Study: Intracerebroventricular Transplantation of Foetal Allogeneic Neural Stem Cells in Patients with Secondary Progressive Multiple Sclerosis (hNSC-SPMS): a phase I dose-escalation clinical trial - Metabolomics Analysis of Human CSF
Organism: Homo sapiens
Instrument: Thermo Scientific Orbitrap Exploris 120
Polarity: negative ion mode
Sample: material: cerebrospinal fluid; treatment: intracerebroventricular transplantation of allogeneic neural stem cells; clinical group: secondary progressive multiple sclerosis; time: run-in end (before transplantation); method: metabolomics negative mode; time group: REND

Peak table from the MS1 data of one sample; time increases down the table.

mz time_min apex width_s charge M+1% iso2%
674.451 0.78 1.6e5 3 - - -
806.891 0.78 1.5e5 2 - - -
757.901 0.78 3.7e5 6 1 63 -
746.422 0.78 2.4e5 6 - - -
525.469 0.78 2.4e5 6 - - -
612.445 0.78 1.5e5 3 - - -
591.025 0.78 8.3e5 8 - - -
681.963 0.78 5.3e5 7 - - -
566.471 0.78 4.2e5 6 - - -
538.965 0.78 3.4e5 6 - - -
916.847 0.78 1.9e5 5 - - -
974.889 0.78 1.7e5 4 - - -
330.989 0.78 1.2e5 4 - - -
586.974 0.79 1.1e6 6 - - -
618.951 0.79 1.1e6 6 - - -
606.971 0.79 1.1e6 6 2 38 -
868.925 0.79 8.7e5 6 - - -
700.954 0.79 7.4e5 4 - - -
884.957 0.79 6.2e5 7 - - -
733.940 0.79 5.7e5 6 1 45 -
724.915 0.79 5.4e5 6 - - -
778.992 0.79 4.9e5 8 - - -
626.937 0.79 4.4e5 6 - - -
716.900 0.79 4.1e5 6 - - -
695.894 0.79 3.7e5 6 - - -
815.943 0.79 3.6e5 4 - - -
767.934 0.79 3.3e5 6 - - -
688.945 0.79 3.3e5 6 - - -
648.474 0.79 2.8e5 5 - - -
921.908 0.79 2.6e5 3 - - -
871.882 0.79 2.4e5 5 - - -
818.899 0.79 2.0e5 6 - - -
876.913 0.79 2.0e5 2 - - -
773.905 0.79 1.9e5 4 - - -
791.895 0.79 1.8e5 2 - - -
775.948 0.79 1.7e5 2 - - -
863.866 0.79 1.6e5 2 - - -
696.960 0.79 1.6e5 2 - - -
639.956 0.79 1.1e6 6 - - -
545.973 0.79 1.1e6 6 - - -
692.938 0.79 9.0e5 6 1 48 -
627.976 0.79 7.9e5 5 - - -
620.968 0.79 6.1e5 2 - - -
745.920 0.79 6.1e5 6 - - -
753.936 0.79 5.2e5 5 - - -
908.918 0.79 4.9e5 6 1 37 -
688.973 0.79 4.2e5 6 2 42 -
839.904 0.79 3.6e5 6 - - -
546.474 0.79 3.4e5 6 - - -
635.963 0.79 3.4e5 2 - - -
880.906 0.79 3.3e5 4 - - -
652.439 0.79 2.9e5 7 - - -
794.910 0.79 2.5e5 5 - - -
680.918 0.79 2.4e5 2 - - -
648.446 0.79 2.3e5 2 2 77 -
847.920 0.79 2.3e5 3 - - -
787.424 0.79 2.2e5 2 - - -
835.939 0.79 2.2e5 3 - - -
753.909 0.79 2.2e5 3 - - -
860.995 0.79 2.0e5 4 - - -
799.909 0.79 1.8e5 4 - - -
814.906 0.79 1.7e5 2 - - -
681.937 0.79 1.6e5 2 - - -
157.123 0.79 1.5e5 55 - - -
966.902 0.79 1.3e5 3 - - -
643.414 0.79 1.3e5 2 - - -
762.961 0.80 1.4e6 7 1 25 -
565.969 0.80 1.2e6 6 - - -
659.952 0.80 8.8e5 6 - - -
403.000 0.80 6.5e5 7 - - -
685.931 0.80 4.7e5 5 - - -
765.917 0.80 4.1e5 6 - - -
587.476 0.80 4.0e5 4 - - -
926.967 0.80 3.5e5 8 - - -
594.990 0.80 3.3e5 7 - - -
856.944 0.80 2.4e5 2 - - -
966.959 0.80 2.4e5 7 - - -
691.901 0.80 2.2e5 5 - - -
697.993 0.80 2.2e5 8 - - -
761.923 0.80 1.9e5 3 - - -
412.992 0.80 1.8e5 5 - - -
388.984 0.80 1.6e5 5 - - -
633.450 0.80 1.6e5 4 - - -
73.030 0.80 1.6e5 4 - - -
684.415 0.80 1.4e5 3 - - -
397.975 0.80 1.2e5 3 - - -
647.972 0.80 8.2e5 6 - - -
844.964 0.80 7.4e5 7 - - -
485.003 0.80 6.5e5 5 - - -
721.958 0.80 5.8e5 6 - - -
774.941 0.80 5.1e5 4 2 50 -
668.977 0.80 5.1e5 4 - - -
827.922 0.80 4.3e5 6 - - -
950.928 0.80 3.8e5 7 - - -
794.938 0.80 3.8e5 2 - - -
599.456 0.80 3.6e5 7 - - -
567.006 0.80 3.6e5 4 - - -
741.956 0.80 3.6e5 5 - - -
715.039 0.80 3.5e5 2 - - -
594.961 0.80 3.3e5 6 - - -
709.979 0.80 2.9e5 6 - - -
634.039 0.80 2.8e5 2 - - -
628.477 0.80 2.8e5 6 - - -
884.899 0.80 2.7e5 6 - - -
649.009 0.80 2.6e5 3 - - -
471.034 0.80 2.5e5 4 - - -
676.965 0.80 2.3e5 3 - - -
213.086 0.80 2.2e5 3 - - -
664.419 0.80 2.1e5 4 - - -
740.003 0.80 1.9e5 2 - - -
145.098 0.80 1.9e5 5 - - -
749.944 0.80 1.9e5 4 - - -
669.479 0.80 1.8e5 3 - - -
828.426 0.80 1.7e5 2 - - -
470.988 0.80 1.5e5 2 - - -
660.930 0.80 1.4e5 2 - - -
590.968 0.81 8.5e5 7 - - -
442.993 0.81 6.6e5 9 - - -
647.944 0.81 4.3e5 6 - - -
700.926 0.81 3.7e5 5 - - -
614.958 0.81 3.5e5 6 - - -
661.970 0.81 3.2e5 3 - - -
779.914 0.81 3.2e5 5 - - -
227.101 0.81 3.1e5 6 - - -
734.442 0.81 3.0e5 6 - - -
456.017 0.81 2.9e5 4 - - -
672.971 0.81 2.9e5 3 - - -
708.941 0.81 2.9e5 6 - - -
712.963 0.81 2.5e5 8 - - -
705.421 0.81 2.5e5 6 - - -
763.463 0.81 2.2e5 1 - - -
599.934 0.81 2.1e5 3 - - -
908.861 0.81 2.0e5 5 - - -
885.961 0.81 1.9e5 3 - - -
619.931 0.81 1.9e5 2 - - -
255.107 0.81 1.8e5 5 - - -
860.938 0.81 1.7e5 4 - - -
900.902 0.81 1.6e5 4 - - -
494.949 0.81 1.5e5 3 - - -
508.964 0.81 7.2e5 8 - - -
671.905 0.81 3.2e5 2 - - -
652.917 0.81 1.4e5 2 - - -
859.871 0.81 1.4e5 1 - - -
532.926 0.82 3.5e5 8 - - -
196.983 0.82 1.7e5 5 - - -
326.966 0.82 1.4e5 2 - - -
572.890 0.82 1.3e5 1 - - -
499.911 0.82 1.2e5 2 - - -
156.991 0.82 6.3e5 9 - - -
344.958 0.82 5.5e5 8 - - -
744.855 0.82 1.4e5 2 - - -
435.952 0.82 1.3e5 2 - - -
412.946 0.82 1.1e5 2 - - -
248.985 0.82 1.1e5 1 - - -
548.900 0.82 1.0e5 1 - - -
593.895 0.82 9.7e4 1 - - -
635.904 0.82 9.5e4 1 - - -
474.941 0.83 8.7e5 8 1 8 -
215.033 0.83 8.2e5 1 - - -
450.923 0.83 2.7e5 2 - - -
604.867 0.83 2.7e5 2 - - -
94.981 0.83 2.4e5 4 - - -
217.030 0.83 2.3e5 2 - - -
112.988 0.83 1.8e5 1 - - -
792.834 0.83 1.5e5 1 - - -
702.843 0.83 1.4e5 1 - - -
776.803 0.83 1.4e5 2 - - -
248.939 0.83 1.3e5 2 - - -
452.938 0.83 1.1e5 2 - - -
552.894 0.83 1.0e5 1 - - -
330.943 0.83 1.0e5 2 - - -
135.030 0.83 8.9e4 2 - - -
226.996 0.83 5.9e5 3 - - -
208.986 0.83 5.2e5 1 - - -
173.009 0.83 4.4e5 1 - - -
564.874 0.83 4.1e5 2 - - -
272.958 0.83 3.9e5 3 - - -
420.933 0.83 2.9e5 2 - - -
670.839 0.83 2.7e5 2 - - -
228.993 0.83 2.1e5 2 - - -
556.887 0.83 1.9e5 2 - - -
734.792 0.83 1.9e5 1 - - -
191.020 0.83 1.8e5 10 - - -
694.800 0.83 1.7e5 2 - - -
710.831 0.83 1.4e5 1 - - -
604.809 0.83 1.3e5 2 - - -
596.879 0.83 1.3e5 2 - - -
526.897 0.83 1.3e5 2 - - -
686.812 0.83 1.3e5 2 - - -
145.062 0.83 1.0e5 6 - - -
243.062 0.83 8.7e4 3 - - -
142.975 0.83 8.4e4 2 - - -
758.753 0.83 7.5e4 2 - - -
176.984 0.83 7.5e4 4 - - -
816.795 0.83 6.8e4 2 - - -
288.932 0.83 6.6e4 2 - - -
392.938 0.83 9.5e5 2 1 6 -
498.902 0.83 4.5e5 2 - - -
286.916 0.83 3.7e5 4 - - -
302.948 0.83 3.6e5 3 - - -
368.919 0.83 2.9e5 3 - - -
490.915 0.83 2.7e5 2 - - -
628.828 0.83 2.0e5 2 - - -
546.825 0.83 1.9e5 2 - - -
460.925 0.83 1.8e5 2 - - -
426.935 0.83 1.7e5 2 - - -
287.977 0.83 1.5e5 4 - - -
514.876 0.83 1.5e5 2 - - -
468.945 0.83 1.4e5 2 - - -
444.894 0.83 1.3e5 2 - - -
824.725 0.83 1.2e5 1 - - -
144.975 0.83 1.2e5 4 - - -
114.980 0.83 1.2e5 2 - - -
628.770 0.83 1.1e5 2 - - -
306.937 0.83 1.0e5 3 - - -
840.699 0.83 9.5e4 1 - - -
131.083 0.83 9.1e4 2 - - -
484.886 0.83 8.9e4 2 - - -
550.858 0.83 7.1e4 2 - - -
408.855 0.83 6.7e4 2 - - -
352.945 0.84 1.3e6 3 1 7 -
458.910 0.84 5.9e5 3 - - -
173.104 0.84 4.3e5 4 1 8 -
244.963 0.84 4.3e5 3 - - -
220.945 0.84 3.9e5 4 - - -
588.835 0.84 3.6e5 2 - - -
522.864 0.84 2.8e5 2 - - -
338.930 0.84 2.6e5 3 - - -
408.912 0.84 2.4e5 2 - - -
304.940 0.84 2.2e5 4 - - -
392.881 0.84 2.0e5 2 - - -
506.832 0.84 1.6e5 2 - - -
410.904 0.84 1.5e5 3 - - -
580.848 0.84 1.4e5 2 - - -
718.761 0.84 1.4e5 2 - - -
652.789 0.84 1.3e5 2 - - -
538.838 0.84 1.2e5 2 - - -
516.868 0.84 1.2e5 2 - - -
296.919 0.84 1.2e5 2 - - -
800.764 0.84 8.7e4 1 - - -
367.882 0.84 7.9e4 2 - - -
734.735 0.84 7.6e4 2 - - -
354.904 0.84 7.1e4 2 - - -
184.968 0.84 6.9e4 4 - - -
540.830 0.84 6.7e4 2 - - -
856.730 0.84 6.6e4 2 - - -
198.963 0.84 6.4e4 4 - - -
532.900 0.84 6.4e4 2 - - -
162.960 0.84 1.3e6 3 - - -
310.935 0.84 1.2e6 3 1 6 -
228.932 0.84 1.1e6 3 - - -
376.907 0.84 7.9e5 3 - - -
416.899 0.84 5.8e5 2 - - -
334.896 0.84 4.8e5 2 - - -
482.871 0.84 4.4e5 2 - - -
400.868 0.84 3.9e5 2 - - -
268.924 0.84 3.4e5 2 - - -
294.904 0.84 3.3e5 2 - - -
190.955 0.84 3.3e5 4 - - -
612.797 0.84 3.0e5 2 - - -
326.909 0.84 2.8e5 3 - - -
122.968 0.84 2.8e5 4 - - -
344.932 0.84 2.0e5 3 - - -
474.884 0.84 1.9e5 2 - - -
432.873 0.84 1.7e5 2 - - -
498.845 0.84 1.6e5 2 - - -
378.922 0.84 1.5e5 2 - - -
256.927 0.84 1.5e5 3 - - -
178.934 0.84 1.3e5 4 - - -
416.842 0.84 1.2e5 2 - - -
138.999 0.84 1.1e5 4 - - -
362.891 0.84 1.0e5 2 - - -
350.870 0.84 9.9e4 3 - - -
312.914 0.84 9.1e4 2 - - -
562.799 0.84 7.5e4 2 - - -
188.939 0.85 4.6e5 2 - - -
222.937 0.85 4.3e5 5 - - -
262.929 0.85 3.2e5 4 - - -
74.962 0.85 2.0e5 9 - - -
368.894 0.85 1.5e5 3 - - -
440.861 0.85 1.4e5 2 - - -
140.978 0.85 1.4e5 4 - - -
224.934 0.85 1.3e5 6 - - -
246.898 0.85 1.3e5 3 - - -
434.865 0.85 1.1e5 3 - - -
87.045 0.85 1.0e5 68 - - -
220.919 0.85 9.8e4 4 - - -
180.952 0.85 9.0e4 3 - - -
330.898 0.85 7.4e4 3 - - -
412.901 0.85 6.3e4 2 - - -
126.965 0.85 6.1e5 3 - - -
244.906 0.85 2.1e5 3 - - -
328.901 0.85 2.1e5 3 - - -
286.891 0.85 1.6e5 3 - - -
206.950 0.85 1.4e5 3 - - -
264.926 0.85 1.0e5 3 - - -
182.923 0.85 1.0e5 4 - - -
166.957 0.85 8.8e4 4 - - -
180.926 0.86 2.9e5 5 - - -
92.928 0.86 1.7e5 30 - - -
156.965 0.86 1.1e5 6 - - -
113.024 0.87 9.1e4 12 - - -
129.019 0.87 8.5e4 3 - - -
238.911 0.87 7.2e4 5 - - -
148.044 0.87 7.6e4 2 - - -
76.959 0.88 7.4e4 10 - - -
151.026 0.89 5.0e5 1 - - -
202.049 0.89 1.1e5 1 - - -
135.031 0.89 2.6e5 1 - - -
131.071 0.89 2.2e5 1 - - -
262.070 0.89 2.1e5 1 - - -
284.052 0.89 7.5e4 1 - - -
243.062 0.90 7.9e5 1 1 8 -
279.039 0.90 2.8e5 1 - - -
170.080 0.90 2.0e5 2 - - -
96.970 0.90 1.8e5 14 - - -
281.036 0.90 8.8e4 1 - - -
135.895 0.90 7.5e4 14 - - -
85.029 0.90 6.4e4 5 - - -
212.090 0.90 3.9e5 2 1 8 -
252.083 0.90 9.2e4 2 - - -
198.075 0.90 7.7e4 1 - - -
129.019 0.90 7.4e4 2 - - -
241.012 0.91 1.5e5 2 - - -
188.046 0.91 9.0e4 2 - - -
129.019 0.93 6.1e4 4 - - -
98.025 0.94 2.0e5 10 - - -
194.906 0.95 4.2e5 9 - - -
193.963 0.95 1.1e5 24 - - -
234.976 0.96 6.9e5 6 - - -
134.895 0.96 6.0e5 16 - - -
93.021 0.97 1.2e5 15 - - -
136.892 0.98 2.0e5 15 - - -
96.960 1.01 1.6e5 13 - - -
117.929 1.02 1.5e5 16 - - -
558.121 1.02 6.9e4 2 - - -
267.074 1.03 7.8e4 2 - - -
98.025 1.05 1.9e5 5 1 6 -
68.014 1.05 1.4e5 18 - - -
129.056 1.06 4.6e5 9 1 7 -
98.025 1.11 2.0e5 4 - - -
115.051 1.12 9.2e4 21 - - -
103.040 1.12 2.3e5 7 - - -
94.925 1.12 1.1e5 20 - - -
91.022 1.14 1.6e5 7 - - -
109.041 1.15 7.1e4 16 - - -
98.025 1.15 1.8e5 2 - - -
109.041 1.16 8.2e4 8 - - -
96.960 1.16 1.9e5 9 - - -
94.981 1.18 1.3e5 31 - - -
83.025 1.19 5.0e5 54 - - -
98.025 1.19 2.2e5 4 - - -
177.968 1.19 1.7e5 13 - - -
164.072 1.19 1.0e6 14 - - -
189.007 1.19 1.4e5 3 - - -
87.009 1.19 1.1e5 15 - - -
97.041 1.19 8.3e4 16 - - -
103.040 1.20 2.2e5 5 - - -
172.994 1.21 1.2e5 2 - - -
165.075 1.21 1.1e5 11 - - -
94.925 1.21 1.0e5 19 - - -
189.007 1.22 1.9e5 1 - - -
168.836 1.23 1.1e5 31 - - -
113.036 1.23 7.9e4 32 - - -
99.020 1.23 6.5e4 19 - - -
98.025 1.23 1.9e5 1 - - -
117.929 1.23 1.8e5 5 - - -
91.022 1.24 1.3e5 6 - - -
172.830 1.24 8.1e4 18 - - -
172.994 1.24 1.7e5 2 - - -
170.833 1.25 1.5e5 24 - - -
161.013 1.25 8.8e4 28 - - -
159.015 1.27 5.4e5 31 1 7 7
98.025 1.27 2.0e5 3 - - -
124.040 1.27 6.8e4 28 - - -
171.103 1.27 9.6e4 38 1 14 -
172.994 1.28 2.2e5 2 - - -
178.978 1.28 6.8e4 20 - - -
165.837 1.28 1.4e5 5 - - -
312.823 1.29 7.1e4 56 - - -
160.016 1.30 8.1e4 23 - - -
144.999 1.30 7.2e4 30 - - -
176.981 1.31 1.5e5 19 1 15 -
165.837 1.31 1.4e5 13 - - -
235.979 1.31 8.0e4 30 - - -
172.994 1.32 2.2e5 4 1 6 7
188.013 1.32 1.1e5 36 - - -
241.018 1.32 7.9e4 28 - - -
203.023 1.32 1.3e6 36 - - -
126.965 1.32 5.7e5 56 - - -
287.011 1.32 1.1e5 28 - - -
329.022 1.32 9.2e4 19 - - -
301.027 1.33 2.5e5 25 - - -
163.840 1.33 1.5e5 8 - - -
335.975 1.33 1.1e5 37 - - -
126.905 1.33 8.6e4 50 - - -
222.977 1.33 9.4e4 29 - - -
75.009 1.33 2.0e5 23 - - -
68.014 1.33 1.7e5 35 - - -
115.051 1.34 1.2e5 43 - - -
